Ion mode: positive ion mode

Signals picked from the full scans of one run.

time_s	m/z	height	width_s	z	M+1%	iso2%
1122	282.050	1.0e1	8	-	-	-
1122	102.951	9.1e0	9	-	-	-
1122	391.280	9.1e0	10	-	-	-
1123	103.964	1.7e1	11	-	-	-
1123	108.962	1.4e1	12	-	-	-
1123	490.729	1.2e1	8	-	-	-
1124	116.952	1.6e1	10	-	-	-
1124	171.148	7.1e0	4	-	-	-
1124	178.997	6.5e0	10	-	-	-
1125	298.853	1.9e1	11	-	-	-
1125	259.852	1.7e1	10	-	-	-
1125	110.977	1.1e1	6	-	-	-
1126	114.961	4.2e1	11	-	-	-
1126	339.812	1.8e1	11	-	-	-
1126	435.755	1.1e1	8	-	-	-
1127	298.858	2.1e1	8	-	-	-
1127	334.845	9.1e0	8	-	-	-
1127	338.816	8.1e0	11	-	-	-
1128	185.984	2.2e1	22	-	-	-
1128	384.831	1.9e1	10	-	-	-
1128	125.961	1.7e1	11	-	-	-
1128	236.940	1.0e1	11	-	-	-
1129	281.048	2.3e1	8	-	-	-
1129	103.961	1.9e1	26	-	-	-
1131	140.954	2.8e1	14	-	-	-
1131	102.966	1.4e1	13	-	-	-
1131	250.858	1.1e1	10	-	-	-
1131	248.864	7.4e0	7	-	-	-
1131	477.715	7.1e0	5	-	-	-
1132	257.840	1.5e1	8	-	-	-
1132	845.481	6.1e0	8	-	-	-
1133	265.860	1.8e1	6	-	-	-
1133	433.741	1.4e1	12	-	-	-
1133	128.030	1.2e1	10	-	-	-
1133	391.275	9.1e0	6	-	-	-
1135	361.820	1.1e1	5	-	-	-
1135	447.756	1.1e1	6	-	-	-
1135	376.840	6.9e0	17	-	-	-
1136	182.961	3.3e1	11	-	-	-
1136	125.969	2.1e1	7	-	-	-
1136	146.959	1.7e1	22	-	-	-
1136	301.844	1.4e1	11	-	-	-
1136	183.966	9.1e0	11	-	-	-
1136	261.825	7.1e0	7	-	-	-
1136	115.939	3.5e0	8	-	-	-
1139	144.964	2.2e1	18	-	-	-
1139	138.973	1.6e1	6	-	-	-
1139	332.843	1.1e1	9	-	-	-
1140	159.962	2.1e1	12	-	-	-
1140	302.857	1.3e1	5	-	-	-
1140	128.034	7.1e0	9	-	-	-
1141	195.913	1.9e1	30	-	-	-
1141	341.807	1.6e1	8	-	-	-
1141	109.972	5.1e0	10	-	-	-
1142	265.872	1.7e1	6	-	-	-
1142	384.845	1.6e1	11	-	-	-
1142	155.967	1.1e1	16	-	-	-
1142	282.052	1.1e1	16	-	-	-
1142	335.822	7.8e0	12	-	-	-
1143	344.812	9.1e0	8	-	-	-
1143	399.748	7.1e0	12	-	-	-
1144	163.968	1.4e1	7	-	-	-
1144	110.975	7.9e0	9	-	-	-
1144	546.651	6.1e0	10	-	-	-
1145	102.960	1.6e1	9	-	-	-
1145	108.960	1.4e1	10	-	-	-
1145	498.716	5.1e0	8	-	-	-
1146	382.840	1.8e1	11	-	-	-
1146	135.945	1.7e1	10	-	-	-
1146	298.091	1.2e1	8	-	-	-
1146	100.932	5.9e0	6	-	-	-
1146	564.663	4.1e0	8	-	-	-
1147	128.954	2.9e1	9	-	-	-
1147	124.958	1.1e1	8	-	-	-
1147	223.991	7.1e0	6	-	-	-
1148	304.850	1.8e1	6	-	-	-
1148	291.822	1.5e1	9	-	-	-
1148	185.985	1.4e1	5	-	-	-
1149	281.050	2.9e1	18	-	-	-
1149	379.833	1.0e1	10	-	-	-
1150	110.980	1.2e1	9	-	-	-
1150	155.002	1.0e1	12	-	-	-
1150	153.954	7.1e0	11	-	-	-
1150	451.751	5.3e0	5	-	-	-
1150	502.702	4.8e0	7	-	-	-
1151	380.844	1.2e1	7	-	-	-
1151	105.964	7.9e0	14	-	-	-
1151	223.994	6.1e0	11	-	-	-
1152	223.060	2.1e1	11	-	-	-
1153	144.969	2.3e1	6	-	-	-
1153	142.960	1.6e1	10	-	-	-
1153	285.839	1.4e1	8	-	-	-
1153	335.835	8.1e0	6	-	-	-
1154	195.911	1.6e1	14	-	-	-
1154	410.786	1.3e1	13	-	-	-
1154	456.766	9.1e0	9	-	-	-
1154	349.870	4.6e0	8	-	-	-
1154	332.842	4.1e0	6	-	-	-
1155	116.952	2.0e1	10	-	-	-
1155	156.970	1.3e1	10	-	-	-
